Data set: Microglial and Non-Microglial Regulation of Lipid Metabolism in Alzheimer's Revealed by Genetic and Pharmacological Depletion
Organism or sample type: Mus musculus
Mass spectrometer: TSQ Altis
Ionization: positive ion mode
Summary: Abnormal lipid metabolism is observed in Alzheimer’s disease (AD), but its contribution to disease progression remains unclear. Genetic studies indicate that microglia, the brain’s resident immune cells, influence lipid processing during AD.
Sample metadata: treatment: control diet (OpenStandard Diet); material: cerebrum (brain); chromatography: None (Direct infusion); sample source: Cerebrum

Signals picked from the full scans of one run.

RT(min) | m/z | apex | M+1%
0.38 | 967.7 | 9.4e4 | -
0.40 | 821.3 | 1.6e5 | -
0.40 | 751.0 | 1.6e5 | -
0.40 | 868.2 | 1.5e5 | -
0.40 | 618.9 | 1.5e5 | -
0.40 | 621.1 | 1.4e5 | -
0.40 | 989.3 | 1.0e5 | 75
0.40 | 608.8 | 1.0e5 | -
0.40 | 965.1 | 9.1e4 | -
0.40 | 596.9 | 8.9e4 | -
0.40 | 911.7 | 8.9e4 | -
0.42 | 834.0 | 1.6e5 | -
0.42 | 853.4 | 1.5e5 | -
0.42 | 859.0 | 1.4e5 | -
0.42 | 854.2 | 1.4e5 | -
0.42 | 713.0 | 1.3e5 | -
0.42 | 937.7 | 1.2e5 | -
0.42 | 950.2 | 1.2e5 | -
0.42 | 592.6 | 1.1e5 | -
0.42 | 593.6 | 1.1e5 | -
0.42 | 706.2 | 1.1e5 | -
0.42 | 643.7 | 1.1e5 | -
0.42 | 690.3 | 1.0e5 | -
0.42 | 961.3 | 1.0e5 | -
0.42 | 888.2 | 8.4e4 | -
0.42 | 618.0 | 8.0e4 | -
0.43 | 700.4 | 1.4e5 | -
0.43 | 899.0 | 1.3e5 | -
0.43 | 685.7 | 1.1e5 | -
0.43 | 956.7 | 9.7e4 | -
0.43 | 925.1 | 9.7e4 | -
0.43 | 980.8 | 9.4e4 | -
0.43 | 663.5 | 9.1e4 | -
0.43 | 535.0 | 8.6e4 | -
0.43 | 509.7 | 8.1e4 | -
0.43 | 924.1 | 7.6e4 | -
0.43 | 588.4 | 7.2e4 | -
0.43 | 591.8 | 6.8e4 | -
0.45 | 623.7 | 1.0e5 | -
0.45 | 944.7 | 9.8e4 | -
